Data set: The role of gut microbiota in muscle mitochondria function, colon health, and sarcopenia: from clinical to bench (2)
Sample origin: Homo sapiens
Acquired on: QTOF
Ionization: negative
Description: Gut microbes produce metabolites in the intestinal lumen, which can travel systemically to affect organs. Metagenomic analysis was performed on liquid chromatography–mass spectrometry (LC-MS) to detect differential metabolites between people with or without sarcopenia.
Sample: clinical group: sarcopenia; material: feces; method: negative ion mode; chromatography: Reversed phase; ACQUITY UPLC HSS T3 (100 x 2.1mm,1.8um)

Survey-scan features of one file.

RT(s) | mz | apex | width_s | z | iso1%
441 | 315.127 | 3.0e2 | 5 | - | -
442 | 473.217 | 5.0e2 | 2 | - | -
442 | 247.892 | 3.4e2 | 10 | - | -
442 | 313.238 | 4.0e2 | 3 | - | -
442 | 223.840 | 4.6e2 | 6 | - | -
443 | 551.303 | 3.9e2 | 5 | - | -
443 | 364.938 | 3.6e2 | 5 | - | -
444 | 559.328 | 1.1e3 | 8 | 1 | 32
444 | 389.268 | 3.9e2 | 2 | - | -
444 | 191.858 | 3.7e2 | 7 | - | -
444 | 161.914 | 2.8e2 | 4 | - | -
444 | 189.861 | 3.7e2 | 14 | - | -
444 | 143.991 | 3.3e2 | 3 | - | -
444 | 206.975 | 3.1e2 | 4 | - | -
445 | 955.968 | 4.8e2 | 422 | - | -
445 | 465.314 | 4.0e2 | 2 | - | -
445 | 211.000 | 3.3e2 | 5 | - | -
445 | 512.268 | 3.0e2 | 4 | - | -
445 | 315.126 | 2.8e2 | 4 | - | -
445 | 255.630 | 4.0e2 | 3 | - | -
446 | 270.974 | 3.6e2 | 15 | - | -
447 | 430.262 | 5.9e2 | 2 | - | -
447 | 573.194 | 3.3e2 | 2 | - | -
448 | 511.233 | 4.2e2 | 2 | - | -
448 | 477.265 | 3.6e2 | 2 | - | -
448 | 451.241 | 3.3e2 | 2 | - | -
448 | 549.273 | 2.9e2 | 2 | - | -
448 | 487.271 | 4.9e2 | 3 | - | -
449 | 451.304 | 9.6e2 | 3 | - | -
450 | 395.188 | 5.3e2 | 6 | - | -
450 | 425.246 | 7.2e2 | 4 | - | -
450 | 523.308 | 4.9e2 | 8 | - | -
450 | 193.815 | 3.7e2 | 18 | - | -
450 | 173.013 | 3.7e2 | 11 | - | -
450 | 260.947 | 2.6e2 | 2 | - | -
451 | 169.160 | 6.9e2 | 44 | - | -
451 | 554.323 | 3.1e2 | 4 | - | -
452 | 424.245 | 1.0e3 | 3 | - | -
452 | 516.148 | 6.0e2 | 3 | - | -
452 | 511.233 | 4.7e2 | 3 | - | -
452 | 983.989 | 4.2e2 | 217 | - | -
452 | 555.221 | 3.4e2 | 2 | - | -
453 | 554.122 | 1.1e3 | 3 | 1 | 28
453 | 473.287 | 1.1e3 | 3 | - | -
453 | 449.242 | 9.6e2 | 4 | - | -
453 | 573.195 | 5.3e2 | 3 | - | -
453 | 539.244 | 4.5e2 | 2 | - | -
453 | 552.247 | 3.8e2 | 3 | - | -
453 | 451.239 | 3.6e2 | 2 | - | -
453 | 805.556 | 3.5e2 | 2 | - | -
453 | 549.272 | 3.3e2 | 2 | - | -
454 | 488.236 | 9.8e2 | 3 | - | -
454 | 211.134 | 4.1e2 | 4 | - | -
454 | 197.962 | 4.1e2 | 24 | - | -
455 | 436.335 | 1.2e3 | 4 | - | -
455 | 499.331 | 5.1e2 | 2 | - | -
455 | 143.991 | 3.4e2 | 12 | - | -
455 | 218.007 | 2.7e2 | 3 | - | -
456 | 269.248 | 3.2e2 | 6 | - | -
456 | 195.139 | 5.9e2 | 3 | - | -
456 | 270.974 | 3.9e2 | 45 | - | -
456 | 551.302 | 2.9e2 | 4 | - | -
456 | 138.019 | 2.7e2 | 4 | - | -
457 | 183.175 | 2.7e2 | 3 | - | -
458 | 413.163 | 4.6e2 | 3 | - | -
458 | 227.201 | 4.9e2 | 3 | - | -
458 | 550.231 | 3.4e2 | 2 | - | -
459 | 471.270 | 9.5e2 | 3 | - | -
459 | 474.245 | 9.3e2 | 3 | - | -
459 | 447.227 | 6.8e2 | 3 | - | -
459 | 509.220 | 6.7e2 | 3 | - | -
459 | 485.256 | 6.0e2 | 3 | - | -
459 | 550.110 | 4.8e2 | 2 | - | -
459 | 571.177 | 4.4e2 | 3 | - | -
459 | 770.861 | 3.3e2 | 8 | - | -
459 | 427.245 | 6.8e2 | 2 | - | -
459 | 547.259 | 3.6e2 | 2 | - | -
459 | 160.935 | 3.0e2 | 3 | - | -
460 | 552.107 | 3.8e2 | 3 | - | -
460 | 425.201 | 3.9e2 | 2 | - | -
460 | 559.327 | 2.3e2 | 4 | - | -
461 | 277.769 | 3.4e2 | 7 | - | -
461 | 299.004 | 3.1e2 | 3 | - | -
461 | 487.341 | 6.3e2 | 4 | - | -
461 | 178.834 | 3.2e2 | 9 | - | -
461 | 172.142 | 2.7e2 | 3 | - | -
461 | 218.006 | 2.6e2 | 7 | - | -
462 | 428.182 | 3.1e2 | 4 | - | -
462 | 634.889 | 2.4e2 | 4 | - | -
462 | 316.133 | 3.7e2 | 4 | - | -
462 | 211.000 | 3.1e2 | 4 | - | -
462 | 523.313 | 2.9e2 | 3 | - | -
463 | 363.217 | 4.7e2 | 3 | - | -
464 | 376.234 | 4.9e2 | 2 | - | -
464 | 194.955 | 3.5e2 | 20 | - | -
464 | 436.245 | 5.6e2 | 3 | - | -
464 | 102.924 | 3.7e2 | 20 | - | -
464 | 349.214 | 3.2e2 | 2 | - | -
465 | 437.340 | 1.2e3 | 4 | - | -
465 | 499.331 | 8.0e2 | 4 | 1 | 52
465 | 551.303 | 3.2e2 | 4 | - | -
466 | 293.175 | 4.5e2 | 3 | - | -
466 | 170.887 | 8.3e2 | 66 | - | -
466 | 197.930 | 2.9e2 | 5 | - | -
467 | 493.356 | 1.1e3 | 4 | - | -
467 | 451.214 | 3.5e2 | 2 | - | -
467 | 494.361 | 6.8e2 | 3 | - | -
467 | 201.834 | 4.6e2 | 9 | - | -
467 | 222.830 | 3.4e2 | 6 | - | -
468 | 241.793 | 7.4e2 | 32 | - | -
468 | 97.932 | 3.0e2 | 8 | - | -
468 | 523.308 | 2.4e2 | 3 | - | -
469 | 172.884 | 6.0e2 | 95 | - | -
470 | 172.142 | 4.2e2 | 6 | - | -
470 | 311.222 | 3.9e2 | 11 | - | -
470 | 193.816 | 3.0e2 | 13 | - | -
471 | 349.214 | 5.4e2 | 3 | - | -
472 | 260.946 | 3.7e2 | 25 | - | -
472 | 425.245 | 3.3e2 | 2 | - | -
472 | 284.930 | 2.6e2 | 4 | - | -
473 | 201.904 | 3.7e2 | 17 | - | -
474 | 222.829 | 3.3e2 | 9 | - | -
474 | 449.163 | 4.1e2 | 5 | - | -
475 | 351.253 | 7.7e2 | 3 | - | -
475 | 173.012 | 3.8e2 | 22 | - | -
475 | 178.834 | 4.3e2 | 20 | - | -
475 | 277.770 | 3.8e2 | 20 | - | -
475 | 497.292 | 3.4e2 | 24 | - | -
476 | 201.025 | 6.7e2 | 165 | - | -
477 | 182.930 | 3.9e2 | 17 | - | -
477 | 408.250 | 3.1e2 | 2 | - | -
477 | 515.303 | 3.1e2 | 4 | - | -
477 | 473.216 | 5.7e2 | 2 | - | -
477 | 279.766 | 3.7e2 | 19 | - | -
477 | 137.892 | 2.7e2 | 4 | - | -
478 | 160.935 | 3.5e2 | 16 | - | -
478 | 427.208 | 2.9e2 | 3 | - | -
479 | 496.219 | 4.2e2 | 3 | - | -
479 | 132.900 | 3.5e2 | 3 | - | -
479 | 241.216 | 1.1e3 | 4 | - | -
479 | 538.186 | 1.1e3 | 4 | 1 | 37
479 | 877.529 | 5.9e2 | 2 | - | -
479 | 536.228 | 3.6e2 | 2 | - | -
479 | 520.263 | 3.5e2 | 2 | - | -
479 | 650.865 | 2.9e2 | 13 | - | -
480 | 523.238 | 8.7e2 | 5 | - | -
480 | 176.837 | 4.2e2 | 19 | - | -
480 | 220.872 | 2.7e2 | 10 | - | -
481 | 216.855 | 3.5e2 | 3 | - | -
481 | 450.261 | 7.1e2 | 8 | - | -
482 | 218.876 | 9.7e2 | 77 | - | -
483 | 119.947 | 4.6e2 | 5 | - | -
483 | 770.860 | 2.6e2 | 6 | - | -
483 | 201.905 | 3.9e2 | 7 | - | -
483 | 143.991 | 3.5e2 | 31 | - | -
484 | 194.955 | 2.7e2 | 9 | - | -
485 | 243.790 | 5.4e2 | 66 | - | -
485 | 247.892 | 5.2e2 | 30 | - | -
485 | 499.916 | 4.2e2 | 31 | - | -
485 | 255.196 | 3.6e2 | 8 | - | -
486 | 495.368 | 4.1e2 | 2 | - | -
486 | 407.327 | 6.4e2 | 3 | - | -
486 | 499.308 | 5.2e2 | 11 | - | -
486 | 487.271 | 4.7e2 | 2 | - | -
487 | 552.124 | 3.8e2 | 2 | - | -
487 | 476.262 | 6.2e2 | 3 | - | -
487 | 554.123 | 4.5e2 | 2 | - | -
487 | 449.242 | 4.5e2 | 2 | - | -
487 | 573.195 | 3.1e2 | 2 | - | -
488 | 315.253 | 1.0e3 | 3 | - | -
488 | 496.219 | 7.0e2 | 4 | - | -
488 | 578.179 | 3.1e2 | 3 | - | -
489 | 536.228 | 5.8e2 | 3 | - | -
489 | 132.900 | 4.1e2 | 6 | - | -
489 | 602.199 | 3.8e2 | 3 | - | -
489 | 558.211 | 3.2e2 | 3 | - | -
489 | 899.510 | 5.6e2 | 2 | - | -
489 | 520.264 | 5.3e2 | 4 | - | -
489 | 210.999 | 4.2e2 | 20 | - | -
490 | 191.857 | 3.3e2 | 6 | - | -
490 | 277.769 | 2.9e2 | 4 | - | -
490 | 114.949 | 2.8e2 | 3 | - | -
491 | 523.308 | 1.1e3 | 7 | 1 | 43
491 | 176.837 | 3.9e2 | 7 | - | -
492 | 199.902 | 7.7e2 | 7 | - | -
492 | 199.170 | 4.3e2 | 10 | - | -
492 | 201.905 | 3.6e2 | 5 | - | -
492 | 515.266 | 6.6e2 | 5 | - | -
493 | 178.834 | 2.9e2 | 8 | - | -
494 | 119.947 | 3.5e2 | 7 | - | -
494 | 260.946 | 3.5e2 | 3 | - | -
494 | 182.930 | 3.1e2 | 4 | - | -
494 | 194.927 | 3.8e2 | 4 | - | -
494 | 160.935 | 3.8e2 | 3 | - | -
494 | 257.211 | 3.4e2 | 8 | - | -
495 | 183.175 | 5.3e2 | 31 | - | -
495 | 159.939 | 3.4e2 | 15 | - | -
495 | 285.207 | 3.4e2 | 2 | - | -
495 | 495.277 | 2.6e2 | 3 | - | -
496 | 279.767 | 3.0e2 | 4 | - | -
